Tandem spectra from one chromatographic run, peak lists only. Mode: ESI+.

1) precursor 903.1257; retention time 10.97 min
big peaks [> 25 %] | 903.1245
small peaks [≤ 5 %] | 901.5935	679.4622	117.0912	99.0810	719.5054	157.0997	737.4966	843.4863	736.4828	621.4053	186.1271	177.1187	389.2516	720.5063

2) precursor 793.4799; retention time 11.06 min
big peaks [> 25 %] | 649.5179	650.5218	184.0731
mid-size peaks [5–25 %] | 651.5248	265.2520	308.2940	131.0845	695.5067
small peaks [≤ 5 %] | 385.2733	339.2897	145.1020	311.2361	121.1013	95.0866	109.1029	201.1614	293.2254	149.1318

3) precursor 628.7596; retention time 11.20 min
big peaks [> 25 %] | 628.7580
small peaks [≤ 5 %] | 586.4297	505.3315	625.2938	389.2538

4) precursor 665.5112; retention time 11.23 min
big peaks [> 25 %] | 665.5115
small peaks [≤ 5 %] | 663.4721	311.2943

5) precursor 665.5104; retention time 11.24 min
big peaks [> 25 %] | 665.5106
small peaks [≤ 5 %] | 663.4868	136.0594

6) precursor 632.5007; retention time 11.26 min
big peaks [> 25 %] | 632.5005	629.0912	629.4290
mid-size peaks [5–25 %] | 629.5599	629.7612	325.2108	585.5358	326.2198
small peaks [≤ 5 %] | 308.2947	630.5621	628.7581	330.2720	586.5311

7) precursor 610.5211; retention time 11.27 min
big peaks [> 25 %] | 308.2956
mid-size peaks [5–25 %] | 309.2957	326.3054	607.4928	610.5178
small peaks [≤ 5 %] | 310.3025	327.3104	201.1653	608.7328	608.4492

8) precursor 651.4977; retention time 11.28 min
big peaks [> 25 %] | 651.4943
small peaks [≤ 5 %] | 648.4446	264.2653

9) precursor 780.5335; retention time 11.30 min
big peaks [> 25 %] | 264.2680	184.0734	520.5105	682.5589
mid-size peaks [5–25 %] | 265.2723	282.2780	683.5690	502.4987	645.4875	521.5071	252.2672	490.4992	743.4562	641.5101
small peaks [≤ 5 %] | 504.5082	623.5038	778.5390	684.5673

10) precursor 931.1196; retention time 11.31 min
big peaks [> 25 %] | 931.1169
small peaks [≤ 5 %] | 533.3287	417.2425	928.6510	591.3720	649.4203	87.0453	765.4954	475.2917	707.4459	99.0827	200.1170	592.3849	823.5350	929.1320	722.5547	928.1381

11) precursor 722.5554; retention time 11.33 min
big peaks [> 25 %] | 722.5550
small peaks [≤ 5 %] | 260.2355	95.0878	720.4927

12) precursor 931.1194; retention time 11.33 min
big peaks [> 25 %] | 931.1191
mid-size peaks [5–25 %] | 533.3338
small peaks [≤ 5 %] | 765.4877	929.1553	928.6451

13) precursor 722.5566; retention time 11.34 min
big peaks [> 25 %] | 722.5549
small peaks [≤ 5 %] | 184.0722	359.2614

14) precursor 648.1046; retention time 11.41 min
big peaks [> 25 %] | 648.1046	264.2681
mid-size peaks [5–25 %] | 282.2796
small peaks [≤ 5 %] | 265.2707	389.2472	632.6328	447.2905	645.4750

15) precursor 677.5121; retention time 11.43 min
big peaks [> 25 %] | 677.5125
small peaks [≤ 5 %] | 184.0726	308.2923

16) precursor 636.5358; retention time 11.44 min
big peaks [> 25 %] | 308.2944
mid-size peaks [5–25 %] | 309.2979	326.3028
small peaks [≤ 5 %] | 633.4836	327.3102	634.4863	633.4132	389.2583

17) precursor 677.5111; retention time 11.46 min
big peaks [> 25 %] | 677.5115
small peaks [≤ 5 %] | 184.0739

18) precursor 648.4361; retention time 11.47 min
big peaks [> 25 %] | 648.4388
mid-size peaks [5–25 %] | 264.2690	76.0760	252.2669
small peaks [≤ 5 %] | 282.2830	632.4182	265.2682	622.0285	525.8315	389.2506	203.0950	409.2615

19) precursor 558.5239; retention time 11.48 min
big peaks [> 25 %] | 274.2527	284.2961	257.2253	292.2627	275.2522
mid-size peaks [5–25 %] | 145.1031	258.2283	81.0712	159.1159	133.1021	147.1156	558.5212	285.3000	179.1794	231.2104	173.1316	380.3528	95.0850

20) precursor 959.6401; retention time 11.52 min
big peaks [> 25 %] | 959.6381
small peaks [≤ 5 %] | 707.4561	591.3727	533.3313	765.5012	957.1546	417.2514	157.1197	475.2808	215.1484	824.5217	359.2038	957.6685	823.5364

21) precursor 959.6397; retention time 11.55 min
big peaks [> 25 %] | 959.6387
small peaks [≤ 5 %] | 591.3760

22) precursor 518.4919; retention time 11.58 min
big peaks [> 25 %] | 518.4853	270.3153

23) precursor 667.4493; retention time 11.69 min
big peaks [> 25 %] | 667.4500
small peaks [≤ 5 %] | 651.4401	651.7597	652.1089	621.4200	591.3699	423.2631	389.2495	438.2887	649.3997	417.2470	665.5492	597.3975	533.3325	380.2453	409.2674	664.5576

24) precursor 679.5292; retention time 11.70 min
big peaks [> 25 %] | 679.5269
mid-size peaks [5–25 %] | 677.4076
small peaks [≤ 5 %] | 184.0731	612.5411

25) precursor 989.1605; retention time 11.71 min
big peaks [> 25 %] | 989.1629
small peaks [≤ 5 %] | 881.5865	986.1762	823.5485	986.6735	708.4607

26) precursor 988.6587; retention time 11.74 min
big peaks [> 25 %] | 988.6617
mid-size peaks [5–25 %] | 986.6956

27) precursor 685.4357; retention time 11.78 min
big peaks [> 25 %] | 685.4357

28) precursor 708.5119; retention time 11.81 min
big peaks [> 25 %] | 663.4537	607.3903	551.3293	495.2655	608.3955	664.4555	552.3319
mid-size peaks [5–25 %] | 496.2691	708.5126	439.2036	665.4548	609.3982	553.3356
small peaks [≤ 5 %] | 497.2638	705.5315	610.4053	440.2011	705.4642

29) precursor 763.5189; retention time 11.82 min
big peaks [> 25 %] | 101.0713	623.5048
mid-size peaks [5–25 %] | 624.5073	102.0737
small peaks [≤ 5 %] | 760.5558	625.5076	98.0709	239.2358	354.2842	184.0718	607.3934	313.2749

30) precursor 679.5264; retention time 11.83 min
big peaks [> 25 %] | 679.5270	551.3295	607.3916
mid-size peaks [5–25 %] | 495.2666	663.4544	608.3952	552.3306	496.2699	664.4592
small peaks [≤ 5 %] | 439.2050	677.4124	609.4014	612.5254	497.2720	665.4623	553.3483	440.2092	677.1180

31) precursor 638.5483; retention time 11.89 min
big peaks [> 25 %] | 638.5493
small peaks [≤ 5 %] | 636.5046	283.2610

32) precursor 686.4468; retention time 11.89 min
big peaks [> 25 %] | 686.4489
small peaks [≤ 5 %] | 671.4521	671.1149	533.3251	683.4069	684.4673	475.2796	380.7480	670.7985

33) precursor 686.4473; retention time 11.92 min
big peaks [> 25 %] | 686.4490
small peaks [≤ 5 %] | 671.1152	670.7856	423.2582	481.3030	683.4365	671.4537	409.2655	568.3687	87.0458	533.3350	452.2892	453.2849

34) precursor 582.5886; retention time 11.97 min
big peaks [> 25 %] | 282.2780	299.3056	537.5327	281.2949
mid-size peaks [5–25 %] | 283.2829	579.3523	300.3061	580.3571	538.5391	327.3376	284.2871

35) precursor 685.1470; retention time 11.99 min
big peaks [> 25 %] | 615.4977	616.4992	671.1234	438.2932
mid-size peaks [5–25 %] | 683.4434	380.2563	505.3390	670.7828	467.8098	510.8412	683.5211	591.3853

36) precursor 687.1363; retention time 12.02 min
big peaks [> 25 %] | 687.1349
mid-size peaks [5–25 %] | 685.4344
small peaks [≤ 5 %] | 679.4661	409.2649	671.1174	380.2462	525.3613	583.3837	671.4429	545.3699	505.3394

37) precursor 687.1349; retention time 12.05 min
big peaks [> 25 %] | 687.1353
mid-size peaks [5–25 %] | 685.4343
small peaks [≤ 5 %] | 616.5016	623.4955	525.3551	467.3150	621.4224	186.1247	117.0881	684.5459	679.4724

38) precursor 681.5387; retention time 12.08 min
big peaks [> 25 %] | 681.5435
mid-size peaks [5–25 %] | 615.4982	614.5479	616.5006	447.2899	409.2649	467.3093	678.4088	615.5502	679.4517
small peaks [≤ 5 %] | 321.2052	563.3853	525.3506	380.2502	438.2802

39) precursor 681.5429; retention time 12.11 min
big peaks [> 25 %] | 681.5411
mid-size peaks [5–25 %] | 615.4972	614.5504	438.2867	615.5507
small peaks [≤ 5 %] | 679.4713	678.4165	389.2421	616.4971	380.2447	409.2628

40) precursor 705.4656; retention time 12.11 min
big peaks [> 25 %] | 705.4645
mid-size peaks [5–25 %] | 641.5159	394.2501	686.7955	690.1336	687.1207
small peaks [≤ 5 %] | 691.1311	481.3067

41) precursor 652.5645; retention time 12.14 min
big peaks [> 25 %] | 652.5638
small peaks [≤ 5 %] | 652.3677

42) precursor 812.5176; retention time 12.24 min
big peaks [> 25 %] | 671.5004	812.5142	769.4808	164.0091	672.5048	649.5176
mid-size peaks [5–25 %] | 809.4880	770.4761	120.9643	810.4893	673.5032	487.2177	650.5235	678.5767	441.2312	689.5125	184.0719	717.4843

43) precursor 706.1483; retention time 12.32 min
big peaks [> 25 %] | 706.1467
small peaks [≤ 5 %] | 505.3312	447.3047	621.4166

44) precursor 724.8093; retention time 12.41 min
big peaks [> 25 %] | 724.8109
mid-size peaks [5–25 %] | 685.4369	709.8137	706.8206	686.4356	658.5881

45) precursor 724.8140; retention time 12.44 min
big peaks [> 25 %] | 724.8112
mid-size peaks [5–25 %] | 709.4702	658.5724	706.4736	475.2846	481.3061	568.3680	452.2928

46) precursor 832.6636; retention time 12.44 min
big peaks [> 25 %] | 832.6666
small peaks [≤ 5 %] | 750.5912	751.5859

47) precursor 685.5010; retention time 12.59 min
big peaks [> 25 %] | 617.5142	618.5145
mid-size peaks [5–25 %] | 619.5189	90.9771
small peaks [≤ 5 %] | 617.4080

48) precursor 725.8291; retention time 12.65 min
big peaks [> 25 %] | 725.8286
mid-size peaks [5–25 %] | 685.4413	129.9884

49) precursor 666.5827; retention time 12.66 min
big peaks [> 25 %] | 666.5801
small peaks [≤ 5 %] | 666.7702

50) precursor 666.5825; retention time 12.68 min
big peaks [> 25 %] | 666.5804
small peaks [≤ 5 %] | 311.2931

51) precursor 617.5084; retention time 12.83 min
big peaks [> 25 %] | 540.0036	615.5765	558.0256	617.5081	477.9866

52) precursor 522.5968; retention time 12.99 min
big peaks [> 25 %] | 522.5958
mid-size peaks [5–25 %] | 520.5799

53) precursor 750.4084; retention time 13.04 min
big peaks [> 25 %] | 709.3816	711.3813	710.3862
mid-size peaks [5–25 %] | 712.3821	680.5989
small peaks [≤ 5 %] | 681.5989	611.5018	713.3806

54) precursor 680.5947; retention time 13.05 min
big peaks [> 25 %] | 680.5963
small peaks [≤ 5 %] | 677.4049	678.4053	184.0738

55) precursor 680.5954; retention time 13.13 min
big peaks [> 25 %] | 680.5937	184.0730
small peaks [≤ 5 %] | 677.4068	185.0711

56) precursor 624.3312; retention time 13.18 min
big peaks [> 25 %] | 622.0286
mid-size peaks [5–25 %] | 540.0062
small peaks [≤ 5 %] | 558.0166	477.9910

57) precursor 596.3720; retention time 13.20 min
big peaks [> 25 %] | 264.2682	274.0919	274.2515	197.0439	167.0334	292.1018	257.2263	284.2943	265.2680
mid-size peaks [5–25 %] | 558.5240	366.0685	282.2785	442.2857	214.0705	275.2523	292.2639	520.5068	121.0290

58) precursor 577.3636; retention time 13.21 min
big peaks [> 25 %] | 264.2686	274.0915
mid-size peaks [5–25 %] | 265.2717	282.2794	252.2683	520.5084	197.0446	214.0707	121.0287	521.5128	167.0314	196.0598	502.5061	166.0497
small peaks [≤ 5 %] | 266.2755	292.1003	138.0553	256.0851

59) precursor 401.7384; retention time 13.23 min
big peaks [> 25 %] | 367.1935
mid-size peaks [5–25 %] | 341.1776	115.9633	385.2074	368.2021	228.9786	339.2199	154.9421	190.9591	133.9720	246.9839	184.0747	215.9916	210.9646	395.9705	172.9502	373.9667	192.9545

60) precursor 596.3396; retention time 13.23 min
big peaks [> 25 %] | 264.2690	274.0919
mid-size peaks [5–25 %] | 552.1237	265.2690	366.0682	441.7845	292.1017	381.0706	274.2514	451.2916	348.0600	282.2782	442.2873	257.2246	279.0393	284.2951	587.3309	390.0761

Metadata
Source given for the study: food metagenome
Instrument: maXis
Run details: setting: solid material, frozen; material: Herring_raw; method: C18 reverse phase UHPLC, ESI positive, Bruker maXis impact HD; extract: ethanol-water (19:1)
Dataset: GFOP - Food - Beverage - Data set 1
Accession: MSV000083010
